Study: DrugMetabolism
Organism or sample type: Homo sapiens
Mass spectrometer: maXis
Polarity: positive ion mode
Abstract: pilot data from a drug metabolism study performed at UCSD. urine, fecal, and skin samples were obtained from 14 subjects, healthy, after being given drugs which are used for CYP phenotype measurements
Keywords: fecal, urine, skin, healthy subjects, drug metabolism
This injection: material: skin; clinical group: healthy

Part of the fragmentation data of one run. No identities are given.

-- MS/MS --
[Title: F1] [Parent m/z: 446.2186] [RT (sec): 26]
# Product m/z	rel_int
132.100	1000
86.093	303
149.059	207
338.108	146
133.105	139
152.054	124
261.119	85
85.977	83
150.062	70
350.127	70

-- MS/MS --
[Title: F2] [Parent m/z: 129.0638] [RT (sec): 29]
# Product m/z	rel_int
129.062	1000
83.053	59
102.965	59
100.987	48
97.989	46
88.956	43
86.055	41
104.862	35

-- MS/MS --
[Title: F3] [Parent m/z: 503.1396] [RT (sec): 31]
# Product m/z	rel_int
503.139	1000
341.083	433
340.111	191
342.116	115
149.056	111
346.995	96
329.112	92
353.088	92
302.042	89
448.050	86

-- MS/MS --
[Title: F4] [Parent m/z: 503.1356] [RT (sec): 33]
# Product m/z	rel_int
503.138	1000
341.078	300
285.955	90
325.086	88
178.028	76
474.721	74
177.015	69
89.938	67
244.015	67
205.006	65

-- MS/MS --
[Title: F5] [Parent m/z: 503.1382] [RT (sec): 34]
# Product m/z	rel_int
503.137	1000
341.084	194
337.107	98
340.081	98
423.497	73
212.010	67
215.015	67
244.954	65
142.934	56
269.024	56

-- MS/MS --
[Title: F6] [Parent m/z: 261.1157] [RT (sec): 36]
# Product m/z	rel_int
216.126	1000
168.051	861
179.026	861
163.975	791
87.040	721
201.013	721
97.026	558
237.027	558
164.968	535
203.030	535

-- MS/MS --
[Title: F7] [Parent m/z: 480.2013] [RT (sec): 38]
# Product m/z	rel_int
166.085	1000
120.078	245
337.107	181
310.029	88
331.956	75
421.132	72
423.488	72
398.842	67
219.018	64
285.106	64

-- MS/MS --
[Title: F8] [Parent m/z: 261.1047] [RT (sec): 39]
# Product m/z	rel_int
261.109	1000
217.109	90
96.028	58
127.033	54
209.146	50
240.000	50
185.027	46
219.935	46
173.075	44
105.029	42

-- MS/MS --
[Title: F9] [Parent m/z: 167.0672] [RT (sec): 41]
# Product m/z	rel_int
120.077	1000
167.065	179
121.080	94
149.060	36
107.045	31
103.052	26
84.955	23
143.994	20

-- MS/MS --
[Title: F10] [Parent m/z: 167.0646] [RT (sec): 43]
# Product m/z	rel_int
167.068	1000
120.078	414
84.958	264
134.021	105
138.955	102
87.038	99
165.021	96
121.099	86
143.988	57
139.074	54

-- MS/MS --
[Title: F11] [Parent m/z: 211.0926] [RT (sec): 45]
# Product m/z	rel_int
149.058	1000
105.031	451
211.092	60
150.055	58
181.033	44
177.935	42
101.978	40
107.066	40
179.994	39
193.053	39

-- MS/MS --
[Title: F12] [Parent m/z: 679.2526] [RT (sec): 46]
# Product m/z	rel_int
365.135	1000
337.106	460
338.107	228
366.124	116
336.958	74
277.058	72
546.395	72
367.130	70
538.448	61
546.901	59

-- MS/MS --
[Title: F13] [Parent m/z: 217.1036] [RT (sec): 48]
# Product m/z	rel_int
217.103	1000
174.099	151
215.015	132
183.013	94
177.158	88
123.041	82
191.064	79
190.096	66
195.936	66
207.027	66

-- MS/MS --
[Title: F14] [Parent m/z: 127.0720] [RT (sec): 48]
# Product m/z	rel_int
127.073	1000
109.063	157
114.041	105
85.025	78
99.077	78
114.022	69
84.952	59
99.041	52

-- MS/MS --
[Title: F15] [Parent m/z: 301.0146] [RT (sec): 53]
# Product m/z	rel_int
221.059	1000
223.061	145
222.057	131
186.085	118
301.015	76
157.081	64
264.913	52
157.049	40
291.124	40
224.060	38

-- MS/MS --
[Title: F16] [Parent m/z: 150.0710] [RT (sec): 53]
# Product m/z	rel_int
105.030	1000
106.031	385
107.081	264
130.983	220
146.030	209

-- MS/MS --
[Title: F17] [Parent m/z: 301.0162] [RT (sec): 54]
# Product m/z	rel_int
221.058	1000
186.090	289
223.052	226
301.014	189
222.062	99
185.079	98
221.010	49
224.052	44
299.116	43
148.037	35

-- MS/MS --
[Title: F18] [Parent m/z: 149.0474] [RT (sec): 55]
# Product m/z	rel_int
105.030	1000
146.036	125
116.928	118
88.006	108
83.082	68

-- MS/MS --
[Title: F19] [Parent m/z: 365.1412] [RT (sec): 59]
# Product m/z	rel_int
365.137	1000
233.080	189
157.079	53
115.031	34
173.045	33
243.101	33
169.014	28
195.125	28
249.151	28
289.048	28

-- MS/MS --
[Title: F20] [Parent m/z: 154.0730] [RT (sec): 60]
# Product m/z	rel_int
154.073	1000
134.057	269
114.042	194
142.054	169
137.056	144
109.094	137
151.023	134
145.068	84
127.109	81
107.074	78

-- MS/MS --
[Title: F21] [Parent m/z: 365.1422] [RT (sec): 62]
# Product m/z	rel_int
365.137	1000
233.075	225
260.052	42
157.084	40
347.115	40
363.192	39
336.047	35
241.056	31
349.259	31
191.058	28

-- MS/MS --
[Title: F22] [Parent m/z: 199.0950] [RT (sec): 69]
# Product m/z	rel_int
199.093	1000
192.979	111
105.030	109
123.033	93
175.036	73
188.027	73
139.070	70
146.993	64
179.017	64
179.987	59

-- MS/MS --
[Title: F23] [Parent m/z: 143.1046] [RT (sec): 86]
# Product m/z	rel_int
143.106	1000
125.092	373
107.085	271
97.097	118
131.964	84
107.948	80
117.946	67
115.035	63
83.083	61
108.085	50

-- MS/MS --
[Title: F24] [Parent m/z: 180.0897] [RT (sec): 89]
# Product m/z	rel_int
171.084	1000
180.089	244
162.080	110
144.059	90
125.090	73
139.963	66
135.088	58
148.035	52
85.044	49
151.040	47

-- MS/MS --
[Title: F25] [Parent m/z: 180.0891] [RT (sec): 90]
# Product m/z	rel_int
171.083	1000
180.090	686
162.077	154
127.003	73
143.101	66
159.078	63
125.100	53
144.102	53
135.052	52
93.025	49

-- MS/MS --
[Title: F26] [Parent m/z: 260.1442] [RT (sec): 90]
# Product m/z	rel_int
180.086	1000
143.104	655
125.092	468
171.084	309
243.032	284
217.073	270
226.023	144
244.115	140
175.975	126
170.063	122

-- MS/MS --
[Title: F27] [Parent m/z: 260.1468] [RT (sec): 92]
# Product m/z	rel_int
171.084	1000
180.090	787
143.104	552
217.073	185
243.033	177
181.091	169
125.099	148
236.040	104
241.043	104
198.114	96

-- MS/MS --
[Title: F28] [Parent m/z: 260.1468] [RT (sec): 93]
# Product m/z	rel_int
180.088	1000
143.104	605
171.083	337
125.093	256
243.029	246
244.119	135
198.113	80
162.079	74
231.079	71
217.069	67

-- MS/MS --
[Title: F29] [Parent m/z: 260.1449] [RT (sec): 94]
# Product m/z	rel_int
180.090	1000
143.103	558
171.083	461
243.030	258
217.076	187
162.081	118
144.114	99
125.093	90
148.996	79
219.019	77

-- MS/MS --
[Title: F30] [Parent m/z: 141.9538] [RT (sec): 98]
# Product m/z	rel_int
125.092	1000
127.046	271
118.047	143
109.036	116
107.081	94
85.060	91
90.943	84
129.044	84
100.031	74
120.964	74
